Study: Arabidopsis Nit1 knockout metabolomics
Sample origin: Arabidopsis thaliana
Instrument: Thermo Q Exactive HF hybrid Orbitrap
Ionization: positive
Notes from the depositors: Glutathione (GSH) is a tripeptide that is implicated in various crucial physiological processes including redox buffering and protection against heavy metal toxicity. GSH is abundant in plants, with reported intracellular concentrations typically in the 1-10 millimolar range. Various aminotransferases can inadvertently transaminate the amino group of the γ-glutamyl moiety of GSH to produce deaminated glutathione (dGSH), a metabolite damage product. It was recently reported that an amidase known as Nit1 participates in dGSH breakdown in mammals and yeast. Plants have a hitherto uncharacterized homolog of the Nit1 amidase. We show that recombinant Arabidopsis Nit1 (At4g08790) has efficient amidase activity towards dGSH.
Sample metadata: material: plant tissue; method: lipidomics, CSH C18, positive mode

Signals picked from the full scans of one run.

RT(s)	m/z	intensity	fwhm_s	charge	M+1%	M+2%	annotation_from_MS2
144	297.2791	4.2e6	3	1	21	-
145	800.5083	4.5e7	3	1	46	13	C42H75NO11P+
145	822.4902	5.7e6	2	1	41	10
147	415.2999	4.3e6	2	1	32	5
151	758.4613	5.2e6	3	1	47	12
152	149.0235	6.7e6	7	-	-	-	C8H5O3+
152	601.4250	6.1e6	3	1	38	9	C40H57O4+
152	826.5242	2.0e7	3	1	49	15
152	583.4154	1.0e7	4	1	42	9
155	353.2666	6.2e7	3	1	21	3
155	331.2846	1.6e7	3	1	21	3
155	348.3113	9.5e6	3	1	22	2	MG 16:0, C19H38O4 [M+NH4]+
155	149.0235	8.3e6	10	-	-	-	C8H5O3+
156	638.4400	1.6e7	3	1	36	8	C32H65NO9P+
158	601.4257	2.0e7	3	1	42	10	C40H57O4+
158	784.4769	1.6e7	4	1	48	12	C41H71NO11P+
160	583.4153	9.7e6	5	1	43	9
164	149.0235	6.6e6	2	-	-	-	C8H5O3+
167	149.0235	7.7e6	3	-	-	-	C8H5O3+
170	748.4768	4.7e6	3	1	45	11
170	149.0235	9.6e6	5	-	-	-	C8H5O3+
172	379.2822	5.2e6	4	1	24	3
172	601.4257	2.7e7	3	1	44	9	C40H57O4+
173	636.4243	4.4e6	4	1	35	8
174	785.4820	6.2e6	4	1	48	15
176	802.5232	6.3e6	2	1	46	13
178	828.5399	3.8e7	2	1	49	14
178	149.0235	1.2e7	8	-	-	-	C8H5O3+
178	601.4259	5.4e7	2	1	43	10	C40H57O4+
178	783.4665	9.3e6	2	1	51	-
178	583.4151	5.0e6	3	-	-	-
179	228.1961	8.6e6	2	1	14	-	C13H26NO2+
180	367.2822	2.2e7	2	1	22	3
182	786.4924	6.8e7	2	1	45	12	C41H73NO11P+
182	808.4745	9.8e6	2	1	43	13
182	783.4667	7.6e6	3	1	52	-
184	601.4259	1.2e8	3	1	43	10	C40H57O4+
184	583.4152	1.2e7	4	1	45	-
185	149.0235	1.5e7	8	-	-	-	C8H5O3+
185	311.2372	8.7e6	2	1	22	-	C22H31O+
185	607.2922	7.6e6	2	1	39	7
185	785.4818	7.4e6	2	-	-	-
186	455.3349	5.6e6	3	1	24	4
187	585.4308	4.2e6	4	1	40	9	C40H57O3+
187	284.2952	1.6e7	2	1	20	2
189	381.3003	2.9e7	2	1	25	4	C23H41O4+
190	416.3374	2.5e8	2	1	26	4	C23H46NO5+
190	421.2927	1.6e8	3	1	25	4
190	339.2898	2.0e7	2	1	23	3	C21H39O3+
190	399.3109	9.5e6	3	1	23	4	C23H43O5+
190	485.3608	5.9e6	2	1	32	5
190	444.3687	5.2e6	4	-	-	-
190	819.5968	5.0e6	2	1	53	21
190	437.2668	4.4e6	3	1	29	8
190	1148.6727	1.4e7	2	3	206	-
191	804.5399	2.9e7	2	1	46	12
192	149.0235	1.8e7	6	-	-	-	C8H5O3+
192	601.4260	1.2e8	3	1	42	10	C40H57O4+
192	583.4155	1.0e7	3	1	44	-
192	918.6620	4.7e6	2	2	130	-
193	796.5494	5.0e6	4	1	41	-	C44H78NO9P [M+H]+
194	585.4308	1.5e7	2	1	43	10
195	762.4927	1.5e8	2	1	43	11
195	784.4743	2.0e7	2	1	62	-
195	1071.5689	6.2e6	2	3	161	-
195	813.5126	5.1e6	3	1	47	13
195	794.5340	4.3e6	3	1	48	-
196	600.4178	4.3e6	3	-	-	-
196	359.3159	1.0e8	2	1	23	3	C21H43O4+
196	376.3426	9.2e7	2	1	24	3	MG 18:0, C21H42O4 [M+NH4]+
196	341.3054	2.1e7	2	1	23	3	C21H41O3+
196	397.2717	4.9e6	3	1	23	4
197	381.2979	3.1e8	3	1	24	3
197	739.6071	2.9e7	3	1	49	12
197	780.5266	8.5e6	2	1	45	14
198	788.5081	1.6e7	2	1	45	12
198	736.4923	8.9e6	2	1	41	11
198	811.4975	5.5e6	2	1	48	-
199	585.4309	1.2e7	2	1	44	9	C40H57O3+
199	817.4723	4.2e6	2	1	47	13
202	149.0236	1.9e7	4	-	-	-	C8H5O3+
202	301.1414	5.3e6	7	1	20	2
206	789.5131	1.6e7	3	1	47	13
206	784.5578	5.0e6	2	1	50	13
207	391.2846	5.3e8	2	1	26	4
207	551.4254	4.4e8	2	1	43	9
207	149.0235	9.0e7	2	1	9	-	C8H5O3+
207	279.1594	3.7e7	35	1	19	2
207	568.4274	3.1e7	2	-	-	-
207	569.4336	2.3e7	3	1	33	8
207	613.4258	1.7e7	2	1	40	9
207	567.4203	1.2e7	2	-	-	-
207	130.1593	8.5e6	3	-	-	-	C8H20N+
207	533.4145	4.8e6	2	1	40	8
207	137.8536	4.5e6	2	-	-	-
207	478.3896	1.7e7	2	1	31	4
207	436.3424	1.3e7	3	1	28	5
207	413.2664	1.3e7	2	1	24	2
207	585.4310	7.0e6	2	1	41	7	C40H57O3+
207	591.4174	5.2e6	3	2	41	-
208	371.3160	9.0e7	2	1	24	3	Di(2-ethylhexyl) adipate, C22H42O4 [M+H]+
208	388.3426	2.9e7	2	1	24	4	C22H42O4 [M+NH4]+
208	416.3739	6.3e6	2	1	25	-	C24H50NO4+
209	856.5252	1.1e8	2	1	51	18
209	595.4727	1.1e7	2	1	43	9
209	872.5292	1.1e7	2	1	46	13
209	636.4608	8.6e6	2	1	38	7	C33H67NO8P+
209	808.5577	6.9e6	2	1	47	17
210	338.3420	1.1e7	2	1	24	3
211	782.4988	6.6e6	3	1	49	12	PG 36:7, C42H69O10P [M+NH4]+
211	738.5081	3.0e7	2	1	42	11
211	736.5009	2.7e7	2	1	45	-
211	741.4561	1.5e7	2	1	46	12
211	760.4898	7.2e6	2	1	45	11
213	772.4894	8.1e6	2	1	48	-	C42H72NO8P [M+Na]+
213	750.5078	1.1e8	3	1	46	11	C42H72NO8P [M+H]+
214	931.5400	6.6e7	3	1	55	19
214	926.5854	2.1e8	2	1	54	18
214	585.4521	2.3e7	2	1	41	10
216	149.0236	1.8e7	6	-	-	-	C8H5O3+
216	790.5241	1.7e7	2	1	44	12
217	784.5136	9.0e6	2	1	50	13	PG 36:6, C42H71O10P [M+NH4]+
217	595.4730	4.6e6	2	1	42	10	C39H63O4+
218	351.2687	1.2e7	2	1	26	4	C25H35O+
218	312.3265	6.5e6	2	1	22	-
219	767.4716	1.0e7	3	1	50	15
219	762.5164	4.7e6	3	1	60	-
221	338.3420	9.1e7	2	1	24	3	C22H44NO+
221	149.0235	2.0e7	4	-	-	-	C8H5O3+
221	431.1792	1.5e7	2	1	30	3
221	675.6772	8.2e6	2	1	52	12	C44H87N2O2+
221	360.3240	7.9e6	2	1	25	-
221	772.5496	5.2e6	3	1	49	-
221	755.4714	1.7e7	2	1	45	11
221	750.5160	1.4e7	2	1	45	10
221	791.5286	5.9e6	2	1	49	15
221	774.5651	5.6e6	2	1	48	12
222	761.4973	1.3e7	2	1	41	-
222	783.4795	5.5e6	2	1	43	14
222	778.5231	4.7e6	2	1	46	12
223	764.5240	1.0e7	3	1	46	13	C43H75NO8P+
224	945.5558	4.9e6	2	1	55	17
224	858.5413	1.9e7	2	1	53	18
224	186.0583	1.1e7	35	-	-	-
224	429.3732	1.1e7	2	1	33	5	C29H49O2+
225	149.0236	1.9e7	2	-	-	-	C8H5O3+
225	158.0272	1.2e7	25	-	-	-
225	141.0006	4.2e6	44	1	6	-
225	551.4257	4.9e7	4	1	44	9
225	568.4282	1.2e7	4	1	45	11
225	874.5452	9.7e6	2	1	45	15	PI 36:5, C45H77O13P [M+NH4]+
225	597.4886	8.0e6	2	1	44	11
226	377.2843	2.7e7	2	1	28	4
226	740.5238	2.4e7	2	1	42	11
226	762.5080	9.3e6	3	1	43	-
227	743.4717	2.1e7	2	1	45	11
227	738.5164	1.1e7	2	1	48	-
228	149.0235	2.0e7	3	-	-	-	C8H5O3+
228	205.0862	5.3e6	57	-	-	-	C12H13O3+
229	130.1592	1.2e7	25	-	-	-	C8H20N+
229	419.3159	2.1e7	7	1	30	4
229	774.5050	6.9e6	2	1	46	-	C42H74NO8P [M+Na]+
230	752.5236	1.3e8	3	1	46	12	C42H75NO8P+
230	933.5555	3.9e7	2	1	53	17
231	928.6003	5.6e7	3	1	53	18
231	769.4857	6.0e7	2	1	48	13
232	792.5646	7.4e6	3	1	51	-
233	764.5320	3.2e9	3	1	47	13
233	335.2582	4.0e7	3	1	25	3	C21H35O3+
233	191.1293	3.1e7	3	2	13	-
233	307.2269	2.9e7	3	1	23	-	C19H31O3+
233	191.1349	2.4e7	3	-	-	-
233	567.4413	2.3e7	3	1	42	8	C37H59O4+
233	191.3798	1.4e7	3	-	-	-
233	191.3854	1.1e7	3	-	-	-
233	585.4518	4.5e8	3	1	40	9	C37H61O5+
233	747.5049	1.6e7	3	1	39	-
233	146.3600	4.2e6	3	-	-	-
234	551.4255	2.7e7	2	1	44	7
234	729.4935	5.7e6	3	1	42	-
235	778.5389	1.5e9	3	1	48	14	C44H76NO8P [M+H]+
235	194.6311	1.5e7	3	-	-	-
235	194.6368	1.1e7	3	-	-	-
235	194.8818	7.1e6	3	-	-	-
235	194.8876	5.1e6	3	-	-	-
237	954.6161	8.5e8	3	1	57	19
237	613.4831	1.0e8	3	1	41	11	C39H65O5+
237	238.6494	8.7e6	3	2	20	-
237	238.6572	5.8e6	3	2	14	-
237	595.4727	5.4e6	3	1	36	-	C39H63O4+
237	959.5715	1.5e7	2	1	52	16
237	238.9001	4.9e6	3	-	-	-
238	834.5406	1.4e8	3	1	46	17
238	130.1592	7.5e6	4	-	-	-	C8H20N+
239	934.6418	6.5e6	3	1	51	20
239	760.5133	7.0e8	3	1	44	12
239	571.4728	5.2e8	3	1	42	-	C37H63O4+
239	743.4870	1.7e8	3	1	47	11
239	740.5239	1.2e7	3	1	42	11	C41H75NO8P+
239	788.5448	1.1e7	3	1	51	-
239	190.1247	7.0e6	3	-	-	-
239	142.8654	5.2e6	3	-	-	-
239	397.3833	5.0e6	3	1	32	-
239	190.1303	4.7e6	3	-	-	-
239	594.4737	4.5e6	3	-	-	-
240	573.4842	8.0e7	4	1	32	6
240	850.5450	5.7e7	3	1	48	13	PI 34:3, C43H77O13P [M+NH4]+
240	833.5184	2.4e7	3	-	-	-
240	818.5550	1.4e7	2	1	51	14
240	790.5478	4.3e6	5	1	32	-
242	736.4925	1.6e8	3	1	45	11	PE 36:6, C41H70NO8P [M+H]+
242	766.5383	2.4e7	3	1	38	10
242	734.5217	1.2e7	2	1	41	-
243	391.2847	5.7e6	17	-	-	-
243	728.5239	4.4e7	3	1	44	12	C40H75NO8P+
244	909.5571	4.5e6	3	1	53	13
245	186.0583	1.1e7	11	1	7	-
245	205.0862	4.6e6	15	-	-	-	C12H13O3+
245	939.5495	1.1e7	3	1	75	38
245	758.4980	8.0e6	3	1	45	-
245	769.4872	5.3e6	5	1	48	17
246	149.0235	1.8e7	16	-	-	-	C8H5O3+
246	745.4876	1.1e7	3	1	43	12
246	740.5315	8.6e6	4	1	46	23
247	279.1594	2.6e7	16	1	18	2
248	728.5237	6.0e7	2	1	46	11	C40H75NO8P+
248	767.4848	5.5e6	4	1	48	-	C40H73O10P [M+Na]+
250	762.5288	2.8e8	3	1	45	13	PG 34:3, C40H73O10P [M+NH4]+
250	573.4884	2.2e8	3	1	41	8
250	754.5393	2.0e8	4	1	47	12
250	745.5028	6.6e7	3	1	45	12	C40H73O10P [M+H]+
250	930.6159	1.9e7	3	1	57	17
250	790.5580	6.1e6	3	1	47	-
251	794.5789	7.4e6	3	1	52	13
252	587.4675	8.6e7	2	1	43	9
252	335.2583	8.5e6	3	1	24	-	C21H35O3+
252	569.4572	7.1e6	2	1	38	-
252	191.6332	6.9e6	2	-	-	-
252	309.2426	5.6e6	2	1	30	-	C19H33O3+
252	191.6389	4.4e6	2	-	-	-
252	766.5475	6.8e8	2	1	49	13
252	732.5628	5.0e7	2	1	45	11	C40H77NO10 [M+H]+
252	771.5020	4.2e7	2	1	50	12
252	570.5098	1.1e7	2	1	35	-
252	337.2739	4.5e6	2	1	21	-
254	802.5346	6.7e6	4	1	47	-	C44H78NNaO8P+
254	780.5552	2.7e9	3	1	48	13	C44H78NO8P [M+H]+
254	195.1351	2.9e7	3	2	12	-
254	195.1409	1.9e7	3	2	12	-
254	195.3857	1.4e7	3	-	-	-
254	195.3915	8.6e6	3	-	-	-
254	474.4159	1.4e7	3	1	29	-	DG 24:0, C27H52O5 [M+NH4]+
256	956.6314	8.7e7	3	1	56	18
257	712.4931	7.0e6	3	1	43	-
257	792.5633	2.7e9	3	1	49	14
257	613.4832	3.9e8	3	1	42	10	C39H65O5+
257	335.2582	4.8e7	3	1	24	3
257	797.5177	3.0e7	4	1	52	15
257	198.1370	2.6e7	3	2	14	-
257	198.3876	1.3e7	3	-	-	-
257	630.5087	4.9e6	2	-	-	-	DG 36:6, C39H64O5 [M+NH4]+
257	757.5247	4.2e6	2	1	51	-
258	198.1430	2.0e7	3	2	13	-
258	595.4725	1.8e7	3	1	38	8
258	836.5561	1.7e7	3	1	49	18
258	775.5380	1.1e7	3	1	58	16
258	198.3935	9.2e6	3	-	-	-
259	819.5717	4.3e6	4	-	-	-
259	742.5392	3.4e7	4	1	44	12	C41H76NO8P [M+H]+
259	573.4883	8.7e7	3	1	42	-
259	745.5025	2.7e7	3	1	41	12	C40H74O10P+
260	762.5288	9.5e7	3	1	43	12	PG 34:3, C40H73O10P [M+NH4]+
260	820.5959	9.2e6	5	1	49	20
261	149.0235	1.6e7	6	-	-	-	C8H5O3+
261	575.5039	7.7e7	3	1	42	9	C37H67O4+
261	852.5606	5.4e7	3	1	46	13	PI 34:2, C43H79O13P [M+NH4]+
261	806.5701	3.9e7	3	1	47	13	C46H81NO8P+
261	835.5341	2.8e7	3	1	52	13	C43H79O13P [M+H]+
262	738.5082	4.9e8	2	1	45	11	PE 36:5, C41H72NO8P [M+H]+
262	768.5545	2.1e7	4	1	46	11
262	184.6235	4.9e6	3	2	12	-
262	982.6473	3.1e7	3	1	63	19
263	816.5168	5.6e6	2	1	49	16
263	754.5394	2.1e7	3	1	46	11
264	730.5396	4.5e7	3	1	42	11	C40H77NO8P+
264	987.6026	8.7e6	3	1	59	22
265	149.0236	2.5e7	10	1	7	-	C8H5O3+
266	130.1592	1.3e7	15	1	8	-	C8H20N+
266	186.0583	1.1e7	14	1	7	1
266	760.5154	7.0e6	3	1	42	-	PS 34:2, C40H74NO10P [M+H]+
267	158.0272	1.2e7	15	1	6	-
268	279.1594	3.2e7	14	-	-	-
268	205.0862	5.4e6	15	-	-	-	C12H13O3+
268	742.5478	4.6e6	3	1	43	14
269	730.5395	2.8e7	3	1	44	11	C40H77NO8P+
269	794.5707	1.3e7	3	1	46	13	C45H80NO8P [M+H]+
269	769.5000	7.1e6	5	1	40	16	C40H75O10P [M+Na]+
269	391.2848	6.6e6	15	-	-	-
269	280.1627	5.9e6	15	1	11	-
270	846.5869	1.7e7	3	1	50	17
270	872.6024	1.7e7	3	1	50	16
270	602.4789	6.7e6	3	1	42	11	DG 34:6, C37H60O5 [M+NH4]+
270	764.5446	1.9e8	3	1	44	11	PG 34:2, C40H75O10P [M+NH4]+
270	575.5043	1.6e8	3	1	39	8	C37H67O4+
270	747.5188	4.6e7	3	1	44	12	C40H75O10P [M+H]+
273	773.5178	1.4e7	2	1	44	11
273	742.5475	8.0e6	3	1	43	14
273	778.5369	7.6e6	3	1	48	-	C42H78NO8P [M+Na]+
274	768.5622	1.5e8	4	1	47	14
274	589.4835	1.5e7	4	1	37	-	C37H65O5+
274	756.5552	2.3e9	3	1	46	12
274	189.1352	2.4e7	3	2	11	-
274	189.1407	1.6e7	3	-	-	-
274	189.3858	1.1e7	3	-	-	-
274	189.3914	7.0e6	3	-	-	-
276	932.6317	2.3e8	4	1	54	18
276	782.5707	1.7e9	5	1	49	13
276	591.4991	2.3e7	4	1	42	8
276	195.6390	1.7e7	5	2	12	-
276	195.6449	1.2e7	5	2	12	-
276	195.8897	8.5e6	5	-	-	-
276	195.8955	5.7e6	5	-	-	-
276	313.2740	5.6e6	4	1	11	-	C19H37O3+
276	335.2584	4.8e6	4	1	30	-	C21H35O3+
278	812.5561	5.5e6	3	1	50	18	SQDG 32:0, C41H78O12S [M+NH4]+
278	804.5530	7.1e6	3	1	48	-
278	937.5870	4.7e6	3	1	42	-
279	958.6474	3.4e7	3	1	60	19
280	794.5784	2.8e8	3	1	50	15
280	615.4990	3.6e7	3	1	44	12	C39H67O5+
280	549.4884	4.5e7	2	1	37	8	C35H65O4+
280	738.5289	2.8e7	3	1	42	10	PG 32:1, C38H73O10P [M+NH4]+
280	721.5027	8.6e6	3	1	47	16	C38H73O10P [M+H]+
281	744.5550	3.9e7	3	1	43	11	C41H78NO8P [M+H]+
281	149.0235	1.9e7	2	-	-	-	C8H5O3+
281	799.5336	1.5e7	4	1	50	16
281	822.6106	4.5e6	3	1	59	21
281	716.5681	4.5e7	3	1	43	10	C40H78NO9+
281	838.5716	7.3e6	3	1	64	20
281	554.5149	6.1e6	3	1	39	9	C34H68NO4+
283	714.5081	5.2e8	3	1	43	11	PE 34:3, C39H72NO8P [M+H]+
283	808.5860	9.3e7	3	1	50	14
283	178.6236	5.4e6	3	-	-	-
284	764.5444	2.3e7	4	1	46	12	PG 34:2, C40H75O10P [M+NH4]+
284	575.5040	2.2e7	3	1	41	-
284	747.5183	6.5e6	3	1	43	12	C40H76O10P+
284	728.5237	5.6e6	3	1	42	13	C40H75NO8P+
285	740.5238	3.9e8	3	1	45	11	PE 36:4, C41H74NO8P [M+H]+
285	984.6634	5.2e6	3	1	64	20
286	569.4360	7.0e6	3	1	44	10	C40H57O2+
286	770.5701	1.4e7	3	1	48	13	C43H80NO8P [M+H]+
287	820.5945	1.9e7	3	1	54	14
287	399.3626	1.6e7	2	1	30	5
288	825.5497	1.1e7	3	1	49	14
288	762.5049	4.2e6	4	1	52	-	C41H74NO8P [M+Na]+
289	905.5075	7.4e6	3	1	70	36
292	770.5706	5.6e7	3	1	46	13	C43H80NO8P [M+H]+
292	551.5042	3.6e7	3	1	38	8	C35H67O4+
292	740.5465	2.3e7	3	1	44	10	PG 32:0, C38H75O10P [M+NH4]+
292	723.5186	7.3e6	3	1	37	13	C38H75O10P [M+H]+
292	745.5003	6.0e6	3	1	40	10	C38H75O10P [M+Na]+
292	951.6022	6.2e6	3	1	63	20
292	766.5386	5.6e6	2	1	50	10	PE 38:5, C43H76NO8P [M+H]+
292	946.6475	5.4e6	4	-	-	-
293	186.0583	1.1e7	12	1	7	-
294	732.5552	6.1e7	6	1	45	10
294	554.5150	5.2e6	3	1	45	7
294	603.5354	4.4e6	3	1	40	7
294	130.1592	1.4e7	20	1	10	-	C8H20N+
295	796.5861	2.7e7	4	1	51	15	C45H83NO8P+
295	771.5150	1.1e7	3	1	45	12
295	951.5859	4.9e6	2	1	66	-
295	577.5197	1.7e8	2	1	42	9	C37H69O4+
295	766.5600	1.5e8	2	1	45	12	PG 34:1, C40H77O10P [M+NH4]+
295	279.1594	3.9e7	18	1	17	2
295	749.5339	3.8e7	2	1	45	11	C40H77O10P [M+H]+
295	149.0235	2.6e7	14	-	-	-	C8H5O3+
295	808.5933	9.6e6	2	1	51	22
295	391.2847	9.1e6	17	1	28	-
295	794.5919	7.5e6	2	1	46	-
295	205.0862	6.6e6	18	1	11	-	C12H13O3+
297	466.5351	1.1e7	3	1	34	6
297	780.5516	1.1e7	2	1	48	-	C42H80NO8P [M+Na]+
297	762.5806	8.0e6	4	-	-	-
297	759.6543	6.6e6	4	-	-	-
298	758.5706	2.2e9	4	1	46	12	C42H81NO8P+
298	189.6391	2.3e7	4	-	-	-
298	189.6446	1.6e7	4	-	-	-
298	189.8896	1.1e7	4	-	-	-
298	189.8952	6.9e6	4	-	-	-
299	313.2738	9.1e6	4	1	22	-	C19H37O3+
299	337.2739	6.8e6	4	1	23	-	C21H37O3+
299	934.6469	1.1e8	4	1	55	18
300	630.5095	1.9e7	3	1	43	9	DG 36:6, C39H64O5 [M+NH4]+
300	717.5913	8.4e6	3	1	45	12
300	575.5044	4.5e6	4	1	42	-	C37H67O4+
301	939.6015	7.0e6	3	1	57	18
301	887.4960	4.2e6	3	1	71	40
301	770.5785	1.1e8	4	1	47	13
301	149.0235	1.4e7	6	-	-	-	C8H5O3+
